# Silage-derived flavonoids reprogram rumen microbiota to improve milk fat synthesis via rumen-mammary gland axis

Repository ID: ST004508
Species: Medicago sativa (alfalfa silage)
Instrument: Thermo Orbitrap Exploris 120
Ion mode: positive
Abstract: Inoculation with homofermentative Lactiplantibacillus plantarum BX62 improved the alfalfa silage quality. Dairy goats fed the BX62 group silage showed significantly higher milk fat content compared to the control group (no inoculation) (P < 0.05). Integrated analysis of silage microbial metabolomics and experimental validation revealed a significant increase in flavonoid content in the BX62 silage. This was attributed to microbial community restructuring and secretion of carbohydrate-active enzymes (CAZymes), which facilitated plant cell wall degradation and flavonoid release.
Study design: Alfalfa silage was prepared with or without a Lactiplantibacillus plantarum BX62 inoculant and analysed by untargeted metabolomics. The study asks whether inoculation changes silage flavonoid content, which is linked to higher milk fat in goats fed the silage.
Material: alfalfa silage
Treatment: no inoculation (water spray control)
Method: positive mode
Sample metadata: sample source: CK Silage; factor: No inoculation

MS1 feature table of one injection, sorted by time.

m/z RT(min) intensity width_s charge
213.0735 2.47 2.9e6 5 -
312.1655 2.47 2.4e6 4 -
385.2075 2.47 1.6e6 4 -
145.0760 2.47 1.5e6 12 -
170.0600 2.48 9.6e6 12 -
317.1211 2.48 7.3e6 4 1
252.1455 2.48 3.8e6 4 -
194.1176 2.48 2.6e6 4 1
245.1359 2.48 2.2e6 5 -
493.1559 2.48 2.1e6 4 -
333.0949 2.48 1.5e6 3 -
267.1567 2.48 1.2e6 5 -
283.0685 2.49 2.1e6 11 -
250.1436 2.49 1.8e6 4 -
177.1484 2.49 1.4e6 6 -
159.1379 2.49 1.3e6 5 -
321.1446 2.50 9.6e6 7 1
141.1274 2.50 2.0e6 5 -
199.1304 2.50 1.7e6 6 -
503.2145 2.50 1.6e6 7 1
256.1004 2.50 1.4e6 4 -
171.0633 2.50 1.4e6 8 -
329.1493 2.51 4.9e6 5 1
167.0702 2.51 4.1e6 4 1
180.1019 2.51 3.5e6 4 -
440.1343 2.51 2.5e6 6 1
391.1494 2.51 1.6e6 3 -
384.2132 2.51 1.6e6 13 -
98.5119 2.51 1.6e6 63 -
99.5121 2.51 1.5e6 37 -
251.1754 2.51 6.4e6 4 1
228.1595 2.51 1.8e6 5 -
366.2026 2.51 1.5e6 6 -
627.2307 2.51 1.4e6 5 1
433.1343 2.52 6.0e6 4 1
565.1770 2.52 3.3e6 3 1
455.1164 2.52 2.1e6 4 1
587.1591 2.52 1.9e6 3 1
330.2388 2.52 1.7e6 9 -
597.2560 2.53 2.0e6 4 1
205.0908 2.53 1.5e6 3 -
270.1450 2.53 1.4e6 8 -
354.1581 2.53 1.2e6 6 -
89.5066 2.53 4.3e6 69 -
324.1055 2.54 3.7e6 3 1
346.1976 2.54 2.3e6 11 1
336.1918 2.54 1.7e6 7 -
302.1236 2.54 1.5e6 4 -
425.2764 2.54 1.5e6 8 1
262.1652 2.54 1.2e6 11 -
192.0654 2.55 1.5e6 5 -
413.2147 2.55 1.6e6 5 -
238.1074 2.55 1.2e6 4 -
319.1506 2.56 1.7e6 17 -
273.1809 2.57 6.4e6 4 1
561.2523 2.57 4.9e6 4 1
556.2969 2.57 3.6e6 3 1
405.1064 2.57 1.8e6 4 1
543.1689 2.57 2.8e6 4 1
521.1869 2.57 2.7e6 3 1
629.2834 2.57 1.9e6 2 1
755.2758 2.57 1.2e6 2 1
342.2388 2.58 3.0e6 10 1
120.0811 2.58 2.0e6 4 -
463.1574 2.58 1.2e6 4 -
86.0963 2.59 8.8e6 17 -
265.1159 2.59 5.4e6 9 -
138.0549 2.59 5.2e6 4 1
306.1912 2.59 3.0e6 5 1
285.1211 2.59 3.0e6 4 1
334.1398 2.59 1.7e6 8 -
227.1035 2.59 1.3e6 3 -
215.1253 2.59 3.0e6 5 -
416.2393 2.59 1.3e6 4 -
211.1304 2.61 9.0e6 3 1
153.1273 2.61 6.0e6 3 1
379.1980 2.61 2.2e6 4 -
193.0860 2.61 1.3e6 4 -
351.1584 2.61 7.8e6 7 1
250.1298 2.61 4.6e6 3 1
197.0808 2.61 4.4e6 3 1
311.1467 2.61 3.5e6 15 1
267.1203 2.61 3.3e6 9 -
261.1233 2.61 2.6e6 10 -
597.1818 2.61 2.5e6 3 1
251.1140 2.61 2.0e6 3 -
305.0633 2.61 1.6e6 9 -
334.1873 2.61 1.3e6 6 -
262.1111 2.61 1.2e6 7 -
257.1860 2.62 5.1e6 3 1
302.2073 2.62 1.8e6 10 -
373.1263 2.63 1.7e6 9 -
354.2387 2.63 1.5e6 3 -
305.0219 2.63 1.5e6 3 -
311.0762 2.63 2.0e6 5 -
234.1348 2.63 1.9e6 4 -
236.1313 2.63 1.5e6 3 -
584.2722 2.63 1.3e6 3 -
171.1015 2.63 1.3e6 4 -
179.0337 2.64 6.2e6 3 1
351.0688 2.64 5.4e6 4 1
179.1064 2.64 2.1e6 3 -
408.1806 2.64 2.0e6 5 -
320.1607 2.64 1.9e6 4 -
439.1724 2.64 1.4e6 5 1
219.0991 2.64 1.3e6 3 -
226.1050 2.65 8.3e6 7 1
227.0914 2.65 5.0e6 3 1
407.1813 2.65 3.8e6 3 -
85.0759 2.65 3.3e6 3 -
158.1174 2.65 1.9e6 9 -
305.2223 2.65 1.6e6 9 -
316.2228 2.65 1.5e6 3 -
332.1129 2.65 1.5e6 5 -
375.1280 2.65 1.4e6 8 -
385.2449 2.65 1.3e6 6 -
429.1635 2.65 3.3e6 3 1
244.0967 2.65 1.7e6 3 -
308.1856 2.65 1.5e6 5 -
262.1282 2.65 1.5e6 7 -
289.0820 2.65 1.5e6 5 -
223.1328 2.65 1.3e6 5 -
284.1105 2.65 1.2e6 4 -
271.0713 2.66 1.5e6 4 -
697.2721 2.66 8.7e6 7 1
232.1906 2.66 7.2e6 4 1
239.1277 2.66 2.7e6 6 -
399.1282 2.66 2.6e6 3 1
255.1226 2.67 6.0e6 3 1
237.1122 2.67 4.8e6 3 1
214.0862 2.67 4.3e6 3 1
186.1123 2.67 4.2e6 17 -
293.0785 2.67 2.1e6 3 -
359.2290 2.67 2.0e6 6 -
332.2066 2.67 1.8e6 4 -
304.1291 2.67 1.6e6 3 -
280.1068 2.68 4.5e6 3 2
401.2012 2.68 4.5e6 4 2
163.0752 2.68 2.3e6 3 -
389.2171 2.68 2.2e6 3 -
346.2348 2.68 2.2e6 5 1
234.0760 2.68 2.0e6 11 -
283.1265 2.68 1.9e6 4 -
332.2182 2.68 1.8e6 3 -
166.0335 2.68 1.6e6 8 -
261.1442 2.68 1.6e6 4 -
347.0327 2.68 1.5e6 10 -
559.2157 2.68 5.9e6 3 1
801.3966 2.68 5.4e6 4 1
290.0425 2.68 4.4e6 8 1
308.2221 2.68 1.7e6 5 -
341.1961 2.68 1.3e6 3 -
505.1802 2.69 2.4e6 7 1
251.1255 2.69 1.6e6 4 -
193.1222 2.69 1.5e6 6 -
670.3285 2.69 1.4e6 3 1
585.2889 2.70 8.9e6 3 1
547.3328 2.70 5.8e6 3 1
524.1401 2.70 1.8e6 4 1
289.1183 2.70 1.8e6 6 1
257.1382 2.71 3.8e6 4 1
285.1603 2.71 2.8e6 3 1
259.1515 2.71 2.3e6 6 -
336.1918 2.71 1.7e6 3 -
439.2919 2.71 1.7e6 7 1
279.1203 2.71 9.1e6 3 1
341.1384 2.71 3.0e6 3 1
510.1794 2.71 2.6e6 4 1
330.1733 2.71 2.5e6 3 -
269.0583 2.71 2.2e6 4 -
156.1018 2.72 6.8e6 5 1
252.1455 2.72 4.8e6 4 -
581.1506 2.72 3.6e6 3 1
212.0683 2.72 2.8e6 4 -
317.2070 2.72 1.7e6 3 -
147.5598 2.72 1.3e6 5 -
221.0784 2.72 1.3e6 4 -
616.2237 2.72 1.3e6 3 -
613.3412 2.73 9.6e6 3 1
237.1346 2.73 7.7e6 3 1
207.1379 2.73 6.6e6 3 1
629.3151 2.73 5.1e6 3 1
591.3591 2.73 2.9e6 3 1
425.1574 2.73 2.6e6 3 1
327.0640 2.73 1.6e6 8 -
491.2025 2.73 1.3e6 3 -
214.1073 2.73 9.7e6 8 1
270.0738 2.73 7.0e6 8 1
485.2112 2.73 5.5e6 6 1
344.2545 2.73 2.9e6 6 1
285.1232 2.73 2.9e6 3 1
444.1776 2.73 2.1e6 4 -
282.1562 2.73 1.7e6 3 -
291.0840 2.74 3.7e6 5 -
313.1623 2.74 2.5e6 11 -
325.1393 2.74 2.1e6 3 -
459.2059 2.74 1.5e6 5 2
360.1554 2.74 1.5e6 5 -
271.1175 2.74 1.4e6 3 -
277.1183 2.74 6.6e6 5 1
293.0996 2.74 3.5e6 3 -
336.1554 2.74 2.8e6 3 1
280.1738 2.74 2.7e6 3 -
553.1890 2.74 1.8e6 4 1
415.2344 2.75 2.0e6 4 1
318.1952 2.75 1.9e6 3 -
233.1284 2.75 1.4e6 4 -
216.1018 2.75 1.4e6 4 -
299.1004 2.75 1.4e6 6 -
652.4121 2.76 5.9e6 3 1
657.3674 2.76 4.0e6 3 1
401.1596 2.76 2.9e6 3 1
305.1360 2.76 2.8e6 3 1
561.1948 2.76 2.4e6 3 1
673.3413 2.76 2.3e6 3 1
447.1629 2.76 1.6e6 3 -
409.1614 2.76 1.4e6 14 -
300.1805 2.76 1.3e6 4 -
289.1549 2.76 1.3e6 4 -
480.1691 2.76 5.8e6 5 1
241.1434 2.76 1.7e6 5 -
262.0161 2.77 4.4e6 4 1
192.9946 2.77 3.6e6 4 -
371.0803 2.77 1.9e6 4 -
132.5307 2.77 1.6e6 5 -
334.1873 2.77 1.4e6 7 -
265.1421 2.78 1.0e7 4 1
123.5254 2.78 4.2e6 5 -
186.0436 2.78 3.8e6 3 2
303.1340 2.78 3.7e6 3 1
696.4384 2.78 2.4e6 3 1
275.1027 2.78 2.3e6 5 -
246.0438 2.78 2.0e6 5 -
340.2094 2.78 1.8e6 3 -
261.0371 2.78 1.6e6 5 -
701.3937 2.78 1.4e6 3 1
263.0890 2.78 8.4e6 4 1
395.0951 2.78 5.2e6 5 1
498.2711 2.78 4.5e6 4 1
191.1066 2.78 2.5e6 4 -
494.1491 2.78 2.3e6 4 1
663.1904 2.78 1.8e6 7 1
195.1016 2.78 1.8e6 4 -
248.1645 2.78 1.7e6 3 -
340.1875 2.78 1.6e6 4 -
144.0387 2.78 1.6e6 6 -
390.1402 2.78 1.5e6 5 -
313.1543 2.79 9.7e6 3 1
307.1154 2.79 5.7e6 3 -
238.1074 2.79 4.2e6 5 1
285.1330 2.79 2.8e6 3 -
241.1063 2.79 2.6e6 4 -
230.1022 2.79 2.3e6 5 -
184.0967 2.79 2.3e6 4 -
260.0893 2.79 2.2e6 4 -
301.0708 2.79 1.5e6 3 -
314.1496 2.79 1.2e6 4 -
169.1222 2.80 1.8e6 4 -
187.1328 2.80 1.6e6 4 -
540.1898 2.80 1.6e6 4 -
658.2350 2.80 1.3e6 7 1
493.1342 2.80 1.3e6 3 -
308.1527 2.80 7.0e6 3 1
314.1963 2.80 6.6e6 3 1
179.0702 2.80 3.1e6 4 -
275.0891 2.80 2.9e6 3 -
362.1630 2.80 2.1e6 6 -
403.1363 2.80 2.1e6 3 1
587.1380 2.80 1.9e6 3 1
373.2334 2.80 1.5e6 3 -
253.1070 2.81 7.4e6 3 1
266.1611 2.81 4.6e6 3 -
335.1604 2.81 2.1e6 4 1
250.1298 2.81 1.9e6 4 -
237.1097 2.81 1.7e6 3 -
127.1117 2.81 1.3e6 4 -
230.0787 2.82 6.6e6 4 1
267.1567 2.82 3.8e6 4 1
332.2221 2.82 2.0e6 6 1
318.1813 2.82 6.9e6 4 1
376.1984 2.82 4.0e6 4 1
120.0806 2.82 2.0e6 6 -
302.1963 2.82 1.2e6 3 -
257.0996 2.83 6.3e6 3 1
194.0811 2.83 2.2e6 3 -
436.2117 2.83 2.1e6 4 -
454.1862 2.83 1.4e6 4 -
239.0890 2.84 6.1e6 7 1
358.2703 2.84 1.8e6 6 -
183.0651 2.84 1.7e6 3 -
338.1632 2.84 1.6e6 4 -
352.1654 2.84 1.6e6 4 1
510.1793 2.84 1.6e6 5 1
202.0863 2.84 1.5e6 6 -
248.0919 2.84 4.7e6 5 1
242.1751 2.84 4.3e6 3 1
287.1469 2.84 1.9e6 4 -
429.2354 2.84 1.8e6 4 1
299.0689 2.84 1.8e6 4 -
230.1750 2.84 1.3e6 4 -
307.1288 2.85 8.3e6 4 1
158.1174 2.85 8.0e6 5 1
304.0582 2.85 3.2e6 5 -
471.0905 2.85 2.4e6 3 1
185.1172 2.85 1.3e6 5 -
225.1097 2.86 9.7e6 3 -
409.1835 2.86 6.9e6 3 1
463.1238 2.86 6.3e6 3 1
85.0759 2.86 5.3e6 3 -
404.2283 2.86 5.0e6 3 1
332.1527 2.86 5.0e6 3 1
242.0789 2.86 2.9e6 5 -
251.1254 2.86 2.8e6 4 -
425.1572 2.86 2.0e6 3 -
317.0999 2.86 2.0e6 3 -
389.1206 2.86 1.8e6 3 -
279.1438 2.86 1.8e6 3 -
487.2154 2.86 1.8e6 3 -
793.2552 2.86 1.7e6 3 1
167.1067 2.86 1.6e6 4 -
621.2160 2.86 1.5e6 3 1
408.2134 2.86 1.5e6 3 -
261.1332 2.86 1.4e6 3 -
299.1125 2.86 1.4e6 4 -
295.1437 2.86 1.3e6 9 -
103.0864 2.86 1.3e6 3 -
292.1908 2.86 8.9e6 6 1
227.0915 2.86 6.9e6 3 1
211.1326 2.86 5.9e6 4 1
109.1011 2.86 4.5e6 3 -
316.1292 2.86 3.4e6 4 1
321.0946 2.86 3.2e6 3 1
225.0758 2.86 2.8e6 3 -
409.1109 2.86 2.5e6 5 1
275.1391 2.86 1.9e6 3 -
229.1433 2.86 1.7e6 4 -
711.2877 2.86 1.4e6 9 -
249.0734 2.87 5.1e6 3 1
233.9848 2.87 4.8e6 7 -
193.1222 2.87 2.2e6 5 -
475.1581 2.87 2.0e6 2 -
471.1257 2.87 1.4e6 5 -
188.1280 2.87 1.3e6 3 -
681.2773 2.88 7.8e6 4 1
269.1361 2.88 3.6e6 9 -
454.1500 2.88 3.5e6 3 1
172.1331 2.88 1.8e6 6 -
185.0807 2.88 3.5e6 3 -
311.1830 2.88 2.7e6 5 -
223.1328 2.88 2.6e6 7 -
210.1100 2.88 2.0e6 3 -
443.1316 2.88 1.7e6 4 -
170.1174 2.88 1.4e6 3 -
336.1918 2.88 1.3e6 4 -
785.4019 2.89 4.4e6 4 1
141.0909 2.89 3.5e6 3 -
393.2040 2.89 3.5e6 4 2
263.1254 2.89 3.3e6 3 -
374.1717 2.89 1.5e6 5 -
341.1384 2.90 1.0e7 3 1
401.2019 2.90 1.0e7 3 2
137.0596 2.90 7.0e6 4 1
292.0267 2.90 4.8e6 3 -
591.2054 2.90 4.8e6 3 1
191.1430 2.90 3.0e6 4 -
595.2157 2.90 2.4e6 3 1
333.0531 2.90 1.9e6 5 -
510.1996 2.90 1.8e6 3 1
387.1538 2.90 1.4e6 2 -
1005.2141 2.90 1.3e6 5 -
359.1491 2.90 7.5e6 3 1
415.1146 2.90 3.0e6 3 1
311.1280 2.90 3.0e6 3 1
365.1707 2.90 2.6e6 3 1
319.1176 2.90 2.6e6 3 -
314.1112 2.90 2.0e6 3 -
542.2137 2.90 1.9e6 3 1
975.2038 2.90 1.7e6 4 1
218.1750 2.90 1.6e6 3 -
360.2138 2.90 1.5e6 11 -
323.1271 2.90 1.4e6 3 -
329.1712 2.90 1.4e6 5 -
276.0543 2.90 1.3e6 3 -
334.1683 2.90 1.3e6 6 -
260.1025 2.90 1.3e6 3 -
304.1292 2.91 7.3e6 3 1
360.2029 2.91 5.0e6 3 1
213.1460 2.91 3.1e6 3 -
193.0494 2.91 4.7e6 3 -
697.2723 2.91 4.1e6 8 1
246.1158 2.91 2.5e6 4 -
609.1950 2.91 2.3e6 4 1
191.1640 2.91 2.1e6 3 -
220.0967 2.91 1.8e6 8 -
225.1484 2.92 9.0e6 4 1
313.1985 2.92 6.2e6 3 1
237.1097 2.92 3.5e6 3 -
257.1360 2.92 2.9e6 4 -
179.1065 2.92 2.4e6 3 -
355.1176 2.93 4.1e6 4 1
